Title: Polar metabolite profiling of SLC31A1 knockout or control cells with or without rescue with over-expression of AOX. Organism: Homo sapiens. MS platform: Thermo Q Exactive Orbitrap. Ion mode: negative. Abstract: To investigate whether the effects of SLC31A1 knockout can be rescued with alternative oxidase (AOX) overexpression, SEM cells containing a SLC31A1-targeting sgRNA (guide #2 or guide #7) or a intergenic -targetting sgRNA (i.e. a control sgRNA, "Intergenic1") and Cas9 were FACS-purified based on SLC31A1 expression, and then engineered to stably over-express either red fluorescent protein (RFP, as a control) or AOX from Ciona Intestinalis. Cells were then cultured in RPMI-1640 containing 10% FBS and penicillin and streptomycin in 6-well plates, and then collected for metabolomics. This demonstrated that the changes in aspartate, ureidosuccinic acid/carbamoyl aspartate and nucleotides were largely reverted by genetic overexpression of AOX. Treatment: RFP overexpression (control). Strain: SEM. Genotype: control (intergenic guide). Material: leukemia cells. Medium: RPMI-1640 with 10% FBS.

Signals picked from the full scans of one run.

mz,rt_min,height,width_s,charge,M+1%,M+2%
150.002,11.72,7.5e4,6,-,-,-
87.045,11.72,7.3e4,20,-,-,-
153.990,11.74,2.1e5,28,-,-,-
125.024,11.74,2.0e5,71,-,-,-
504.930,11.74,1.9e5,14,-,-,-
347.026,11.74,1.8e5,17,-,-,-
78.959,11.74,1.2e5,12,-,-,-
215.020,11.74,9.8e4,12,-,-,-
211.002,11.74,9.3e4,18,-,-,-
351.038,11.76,4.2e5,12,1,11,-
350.042,11.76,1.0e5,12,-,-,-
87.009,11.77,6.4e5,6,-,-,-
362.085,11.77,4.6e5,14,-,-,-
153.945,11.77,1.5e5,20,-,-,-
362.052,11.77,1.3e5,9,-,-,-
135.057,11.77,1.1e5,128,-,-,-
154.088,11.77,7.8e4,11,-,-,-
108.004,11.79,7.5e5,6,-,-,-
233.030,11.79,1.8e5,23,-,-,-
261.025,11.79,1.2e5,24,-,-,-
171.067,11.79,8.8e4,17,-,-,-
444.022,11.79,8.8e4,14,-,-,-
539.985,11.79,7.8e4,11,-,-,-
443.021,11.82,3.1e5,18,-,-,-
198.060,11.82,3.0e5,6,-,-,-
100.988,11.82,1.7e5,11,-,-,-
305.063,11.82,1.2e5,6,-,-,-
229.036,11.82,7.8e4,20,-,-,-
129.092,11.82,7.7e4,18,-,-,-
185.112,11.82,7.1e4,29,-,-,-
280.983,11.82,6.8e4,8,-,-,-
153.990,11.85,5.1e5,20,-,-,-
244.046,11.85,4.4e5,11,1,15,-
197.912,11.85,3.6e5,12,-,-,-
439.054,11.85,2.9e5,11,-,-,-
449.075,11.85,2.7e5,26,-,-,-
318.047,11.85,2.3e5,38,-,-,-
351.057,11.85,2.2e5,17,-,-,-
390.982,11.85,1.8e5,36,-,-,-
198.064,11.85,1.7e5,8,-,-,-
300.036,11.85,1.6e5,3,-,-,-
471.100,11.85,1.5e5,18,1,8,-
161.036,11.85,1.0e5,52,-,-,-
185.009,11.85,9.4e4,21,-,-,-
438.058,11.85,9.3e4,11,-,-,-
159.066,11.85,8.0e4,25,-,-,-
389.986,11.85,8.0e4,17,-,-,-
413.095,11.85,7.5e4,11,-,-,-
154.002,11.87,4.3e5,17,-,-,-
156.001,11.87,3.6e5,17,-,-,-
139.994,11.87,1.5e5,17,-,-,-
123.994,11.87,1.2e5,11,-,-,-
290.968,11.87,1.1e5,12,-,-,-
73.029,11.87,1.1e5,11,-,-,-
309.965,11.87,1.1e5,14,-,-,-
419.084,11.87,1.0e5,15,-,-,-
426.070,11.87,9.0e4,18,-,-,-
164.018,11.87,8.8e4,23,-,-,-
379.070,11.87,6.9e4,11,-,-,-
108.004,11.90,1.2e6,11,1,11,-
136.994,11.90,9.1e5,18,-,-,-
197.996,11.90,8.7e5,18,-,-,-
87.009,11.90,6.3e5,9,-,-,-
125.007,11.90,5.1e5,15,-,-,-
110.991,11.90,5.0e5,17,-,-,-
154.997,11.90,4.0e5,18,-,-,-
124.994,11.90,3.5e5,12,-,-,-
219.969,11.90,1.9e5,21,-,-,-
98.490,11.90,1.8e5,14,-,-,-
96.004,11.90,1.2e5,15,-,-,-
124.998,11.90,1.0e5,21,-,-,-
338.045,11.90,9.3e4,5,-,-,-
320.034,11.90,7.2e4,5,-,-,-
126.986,11.90,6.9e4,9,-,-,-
122.991,11.92,1.4e6,17,-,-,-
198.986,11.92,7.0e5,18,-,-,-
151.994,11.92,6.4e5,15,-,-,-
135.986,11.92,5.2e5,18,-,-,-
125.995,11.92,4.9e5,17,-,-,-
108.992,11.92,4.0e5,17,-,-,-
107.999,11.92,3.9e5,17,-,-,-
107.991,11.92,2.6e5,18,-,-,-
154.994,11.92,2.1e5,17,-,-,-
154.985,11.92,1.5e5,17,-,-,-
168.984,11.92,1.2e5,18,-,-,-
458.903,11.92,1.2e5,23,1,8,-
182.994,11.92,1.0e5,21,-,-,-
422.067,11.92,9.2e4,17,-,-,-
243.014,11.92,7.4e4,6,-,-,-
197.994,11.95,8.2e5,17,-,-,-
138.986,11.95,5.3e5,6,-,-,-
153.991,11.95,4.0e5,12,-,-,-
197.915,11.95,3.4e5,8,-,-,-
156.996,11.95,2.5e5,18,-,-,-
294.994,11.95,1.7e5,14,1,5,-
276.988,11.95,1.4e5,5,-,-,-
583.117,11.95,1.4e5,16,1,32,7
197.957,11.95,1.4e5,15,-,-,-
112.012,11.95,1.1e5,40,-,-,-
198.014,11.95,1.1e5,14,-,-,-
110.000,11.95,1.0e5,12,-,-,-
119.035,11.95,9.7e4,23,-,-,-
248.013,11.95,8.8e4,5,-,-,-
460.901,11.95,8.1e4,15,-,-,-
153.947,11.97,2.2e5,17,-,-,-
229.959,11.97,1.6e5,20,-,-,-
185.009,11.97,1.6e5,20,-,-,-
121.041,11.97,9.2e4,148,-,-,-
229.977,11.97,9.1e4,57,-,-,-
84.009,11.97,8.7e4,102,-,-,-
165.067,11.97,7.9e4,6,-,-,-
86.025,11.97,7.7e4,6,-,-,-
260.049,11.97,7.6e4,6,-,-,-
360.030,11.97,7.1e4,16,-,-,-
333.047,12.00,1.5e6,28,-,-,-
338.990,12.00,4.8e5,18,1,8,-
421.063,12.00,4.8e5,18,-,-,-
203.020,12.00,1.3e5,18,-,-,-
599.112,12.00,1.3e5,21,-,-,-
185.112,12.00,9.4e4,350,-,-,-
156.004,12.00,8.8e4,12,-,-,-
114.020,12.00,8.5e4,354,-,-,-
247.010,12.02,5.3e5,13,-,-,-
453.089,12.02,7.7e5,83,-,-,-
99.009,12.02,5.5e5,21,-,-,-
359.026,12.02,5.2e5,17,-,-,-
226.018,12.02,2.4e5,34,-,-,-
604.071,12.02,1.4e5,9,1,12,-
357.047,12.02,1.3e5,23,-,-,-
491.105,12.02,9.3e4,41,-,-,-
495.080,12.02,7.7e4,17,-,-,-
482.980,12.02,7.7e4,15,-,-,-
553.106,12.02,7.6e4,28,-,-,-
257.982,12.05,1.7e5,4,-,-,-
154.048,12.05,1.6e5,11,-,-,-
98.967,12.05,1.3e5,167,-,-,-
454.093,12.05,1.2e5,55,-,-,-
274.057,12.05,9.8e4,10,-,-,-
150.002,12.05,8.1e4,12,-,-,-
481.978,12.07,5.6e5,19,-,-,-
212.003,12.07,3.1e5,82,-,-,-
251.470,12.07,1.1e5,5,-,-,-
171.030,12.07,7.5e4,23,-,-,-
114.056,12.07,7.4e4,9,-,-,-
171.988,12.07,7.0e4,12,-,-,-
380.053,12.10,9.5e5,18,-,-,-
469.084,12.10,2.4e5,24,-,-,-
449.094,12.10,1.2e5,33,-,-,-
383.054,12.10,1.0e5,8,-,-,-
142.015,12.10,7.0e4,96,-,-,-
169.992,12.13,1.1e6,168,-,-,-
197.997,12.13,2.7e5,15,-,-,-
263.041,12.13,2.0e5,26,-,-,-
174.013,12.13,1.1e5,14,-,-,-
197.912,12.13,1.1e5,11,-,-,-
289.057,12.13,8.1e4,16,-,-,-
382.052,12.15,4.6e5,18,-,-,-
247.046,12.15,1.3e5,17,1,7,-
71.014,12.15,1.2e5,6,-,-,-
219.051,12.15,1.1e5,29,-,-,-
193.036,12.15,9.0e4,38,-,-,-
493.065,12.15,8.1e4,12,-,-,-
237.025,12.17,2.0e5,14,-,-,-
362.042,12.17,1.9e5,22,-,-,-
461.058,12.18,8.6e5,16,1,21,-
257.031,12.18,3.5e5,17,1,13,-
304.079,12.18,1.0e5,9,-,-,-
257.982,12.18,9.8e4,6,-,-,-
439.075,12.18,9.2e4,22,-,-,-
185.119,12.18,7.2e4,94,-,-,-
287.041,12.20,1.7e5,18,-,-,-
385.063,12.20,9.0e4,31,-,-,-
559.098,12.20,8.6e4,14,1,19,-
175.017,12.20,7.4e4,9,-,-,-
487.073,12.20,6.9e4,14,-,-,-
339.058,12.23,8.5e5,17,-,-,-
267.072,12.23,3.0e5,11,1,10,-
153.991,12.23,1.3e5,6,-,-,-
118.030,12.23,8.0e4,15,-,-,-
189.021,12.23,6.9e4,14,-,-,-
288.036,12.25,6.9e4,17,-,-,-
363.038,12.25,9.6e5,22,1,13,-
259.046,12.25,6.3e5,22,-,-,-
291.036,12.25,3.1e5,56,-,-,-
421.044,12.25,2.7e5,11,-,-,-
340.061,12.25,1.1e5,16,-,-,-
535.094,12.25,9.0e4,30,-,-,-
420.048,12.25,8.8e4,14,-,-,-
257.982,12.28,1.4e6,3,-,-,-
306.986,12.28,9.6e5,4,1,8,-
197.978,12.28,1.4e5,20,-,-,-
345.047,12.28,7.8e4,34,-,-,-
377.053,12.28,7.5e4,17,-,-,-
249.062,12.28,6.8e4,17,-,-,-
307.031,12.31,5.5e5,11,1,9,-
378.049,12.31,2.4e5,26,1,33,-
175.017,12.31,9.2e4,20,-,-,-
175.031,12.31,7.4e4,12,-,-,-
99.009,12.33,5.7e5,225,-,-,-
449.058,12.33,2.4e5,46,-,-,-
497.079,12.33,8.9e4,91,-,-,-
170.995,12.33,8.2e4,43,-,-,-
251.041,12.33,7.5e4,20,-,-,-
507.101,12.36,8.2e4,52,-,-,-
257.982,12.38,3.4e5,3,-,-,-
317.052,12.38,8.8e4,29,-,-,-
249.025,12.38,2.0e5,12,1,5,-
141.019,12.38,1.9e5,35,-,-,-
431.048,12.38,1.8e5,20,-,-,-
403.053,12.38,1.4e5,23,-,-,-
611.114,12.38,8.4e4,18,-,-,-
509.079,12.38,7.3e4,34,-,-,-
383.047,12.41,2.9e5,25,1,16,-
405.068,12.41,1.7e5,57,-,-,-
154.003,12.41,9.2e4,12,-,-,-
451.074,12.43,3.1e5,54,-,-,-
198.004,12.43,4.3e5,69,-,-,-
533.079,12.43,1.4e5,43,-,-,-
391.053,12.45,1.4e5,51,-,-,-
487.096,12.46,7.0e4,23,-,-,-
87.009,12.49,5.7e5,169,-,-,-
312.037,12.49,3.6e5,15,1,13,-
371.026,12.49,2.2e5,17,1,17,-
117.986,12.49,1.4e5,19,-,-,-
379.033,12.51,9.6e4,6,-,-,-
216.015,12.51,5.2e5,25,-,-,-
172.025,12.51,2.0e5,26,-,-,-
565.106,12.51,1.3e5,57,-,-,-
261.025,12.53,4.5e5,32,1,10,-
427.054,12.54,2.1e5,23,-,-,-
137.036,12.54,1.2e5,380,-,-,-
452.077,12.54,7.2e4,45,-,-,-
339.047,12.56,1.7e5,17,-,-,-
387.058,12.59,2.5e5,23,1,16,-
353.037,12.61,2.8e5,15,1,15,-
361.042,12.61,4.6e5,19,-,-,-
309.047,12.61,1.5e5,27,-,-,-
381.032,12.61,1.4e5,18,-,-,-
495.080,12.61,7.0e4,15,-,-,-
516.093,12.63,7.1e4,27,-,-,-
154.004,12.64,7.3e4,32,-,-,-
235.046,12.64,6.9e4,28,-,-,-
515.090,12.67,3.6e5,32,-,-,-
579.029,12.67,1.4e5,12,1,19,-
231.051,12.67,1.4e5,20,-,-,-
567.123,12.67,8.7e4,20,-,-,-
505.063,12.67,8.4e4,10,-,-,-
477.069,12.67,8.0e4,25,-,-,-
285.026,12.69,1.5e5,22,-,-,-
185.009,12.69,1.4e5,25,-,-,-
187.966,12.69,1.3e5,14,-,-,-
166.999,12.69,8.6e4,17,-,-,-
241.036,12.69,8.4e4,15,-,-,-
369.009,12.71,1.3e5,14,-,-,-
303.036,12.72,3.1e5,28,1,14,-
521.984,12.72,1.4e5,22,-,-,-
347.004,12.72,7.9e4,19,-,-,-
306.986,12.74,5.6e5,3,1,12,-
257.982,12.74,4.3e5,3,1,15,16
162.894,12.74,1.3e5,39,-,-,-
116.035,12.74,9.3e4,250,-,-,-
238.870,12.74,7.0e4,29,-,-,-
345.059,12.76,7.9e4,12,-,-,-
159.030,12.77,6.2e5,15,-,-,-
189.041,12.77,1.1e5,39,-,-,-
240.871,12.77,9.3e4,42,-,-,-
159.894,12.77,6.9e4,40,-,-,-
231.015,12.79,7.9e5,15,-,-,-
245.031,12.79,2.6e5,20,-,-,-
156.895,12.79,7.4e4,39,-,-,-
234.872,12.79,7.1e4,26,-,-,-
187.025,12.82,2.8e5,19,-,-,-
379.034,12.85,9.5e4,11,-,-,-
160.893,12.85,8.6e4,45,-,-,-
518.090,12.85,7.8e4,17,-,-,-
397.043,12.85,6.9e4,23,-,-,-
169.014,12.87,6.5e5,17,1,8,-
477.089,12.87,9.8e4,19,1,17,-
215.997,12.87,8.7e4,17,-,-,-
349.042,12.89,2.4e5,35,-,-,-
219.015,12.90,2.6e5,26,-,-,-
157.014,12.90,2.3e5,22,-,-,-
537.104,12.90,1.7e5,19,-,-,-
139.004,12.90,1.1e5,42,-,-,-
73.029,12.92,1.8e5,19,-,-,-
297.047,12.92,1.1e5,22,1,8,-
581.101,12.92,9.5e4,37,-,-,-
210.986,12.95,1.4e5,17,-,-,-
379.015,12.95,1.2e5,11,-,-,-
124.988,12.95,9.4e4,15,-,-,-
591.085,12.95,6.9e4,27,-,-,-
317.016,13.03,8.1e4,54,-,-,-
292.978,13.05,1.3e5,22,-,-,-
307.031,13.05,5.4e5,14,1,11,-
365.037,13.05,1.7e5,19,-,-,-
659.094,13.05,1.3e5,14,1,30,-
339.046,13.05,1.0e5,18,-,-,-
370.956,13.08,1.1e5,25,-,-,-
72.993,13.08,1.1e5,48,-,-,-
293.052,13.10,1.3e5,28,1,7,-
148.986,13.10,8.0e4,22,-,-,-
367.053,13.12,2.5e5,31,-,-,-
128.007,13.13,2.1e5,20,1,15,-
140.983,13.13,1.4e5,14,-,-,-
493.063,13.13,9.5e4,34,-,-,-
319.031,13.21,5.2e5,24,-,-,-
373.042,13.25,2.7e5,19,1,14,-
343.031,13.25,1.0e5,25,-,-,-
419.047,13.26,4.8e5,22,-,-,-
265.020,13.28,9.8e4,17,-,-,-
487.073,13.28,9.8e4,15,-,-,-
420.051,13.28,8.9e4,20,-,-,-
320.035,13.28,7.1e4,19,-,-,-
467.069,13.30,9.0e4,53,-,-,-
289.020,13.31,3.8e5,15,-,-,-
303.056,13.31,3.6e5,12,-,-,-
257.031,13.31,2.1e5,26,-,-,-
172.062,13.31,1.0e5,12,-,-,-
343.049,13.31,8.1e4,12,-,-,-
635.094,13.33,8.0e4,12,1,33,-
284.041,13.33,7.5e4,12,-,-,-
240.052,13.33,6.0e5,11,1,11,-
216.052,13.33,2.7e5,11,-,-,-
159.528,13.33,2.0e5,12,-,-,-
433.063,13.33,1.9e5,66,1,21,-
345.059,13.33,1.2e5,11,-,-,-
364.027,13.33,1.2e5,15,-,-,-
663.117,13.35,1.0e5,9,1,29,-
424.036,13.35,7.3e4,11,-,-,-
342.045,13.36,5.2e5,14,-,-,-
110.025,13.36,2.6e5,23,-,-,-
479.068,13.39,2.2e5,90,-,-,-
437.058,13.39,1.6e5,23,1,23,-
355.052,13.39,1.2e5,12,-,-,-
286.021,13.39,8.0e4,14,-,-,-
197.010,13.41,2.7e5,29,-,-,-
227.020,13.41,2.0e5,33,-,-,-
276.045,13.43,1.6e5,16,1,20,-
331.031,13.44,3.8e5,78,-,-,-
273.025,13.51,2.1e5,21,1,14,-
259.010,13.64,2.1e5,14,1,13,-
445.063,13.65,1.4e5,24,1,21,-
153.113,13.65,7.7e4,23,-,-,-
198.955,13.67,1.3e5,291,-,-,-
370.042,13.67,9.3e4,14,-,-,-
285.026,13.70,1.9e5,20,-,-,-
393.032,13.70,1.4e5,16,-,-,-
336.058,13.77,7.5e4,14,-,-,-
271.010,13.77,1.6e5,16,1,14,-
395.048,13.77,7.7e4,18,-,-,-
463.074,13.83,7.8e4,39,-,-,-
359.063,13.85,1.1e5,23,-,-,-
169.015,13.93,1.9e5,14,-,-,-
541.068,13.93,1.4e5,20,-,-,-
275.041,13.95,8.3e5,14,1,11,2
257.982,13.98,1.0e5,5,-,-,-
131.083,14.08,6.2e5,23,1,6,-
195.087,14.08,2.7e5,25,-,-,-
174.108,14.08,1.6e5,23,-,-,-
214.000,14.08,1.5e5,62,-,-,-
178.060,14.08,1.4e5,26,-,-,-
254.982,14.11,1.4e5,14,-,-,-
369.199,14.11,8.8e4,17,-,-,-
138.094,14.14,1.5e5,23,-,-,-
235.079,14.14,9.6e4,22,-,-,-
156.078,14.14,6.9e4,22,-,-,-
183.113,14.16,7.2e5,23,-,-,-
205.095,14.16,7.8e4,25,-,-,-
116.929,14.19,3.2e5,73,-,-,-
272.883,14.29,7.2e4,81,-,-,-
194.906,14.40,3.1e5,111,-,-,-
257.982,14.47,7.3e4,3,-,-,-
507.064,14.47,1.2e5,43,-,-,-
373.042,14.55,1.1e5,16,1,17,-
301.021,14.55,7.9e4,31,-,-,-
254.982,14.60,9.7e4,14,-,-,-
213.982,14.66,2.9e5,23,-,-,-
417.068,14.73,1.4e5,95,-,-,-
275.041,14.79,1.9e5,14,1,12,-
444.948,14.81,1.2e5,19,1,21,-
379.053,14.92,7.6e4,14,-,-,-
503.049,14.96,1.1e5,14,-,-,-
141.002,15.07,1.5e5,17,-,-,-
228.999,15.07,1.2e5,12,-,-,-
335.009,15.12,1.1e5,17,-,-,-
479.069,15.20,9.7e4,39,-,-,-
135.945,15.36,1.6e5,317,-,-,-
258.921,15.49,2.0e5,235,-,-,-
336.899,15.62,7.0e4,125,-,-,-
75.009,15.72,3.4e5,30,-,-,-
406.903,15.74,1.6e5,167,-,-,-
166.055,16.09,1.1e5,370,-,-,-
232.925,16.14,1.3e5,199,-,-,-
154.948,16.24,3.1e5,219,-,-,-
96.978,16.27,1.1e5,23,-,-,-
172.958,16.32,7.8e5,220,-,-,-
328.926,16.34,2.4e5,175,-,-,-
298.914,16.34,9.0e4,189,-,-,-
357.011,16.35,9.8e4,14,-,-,-
147.030,16.45,3.1e5,64,-,-,-
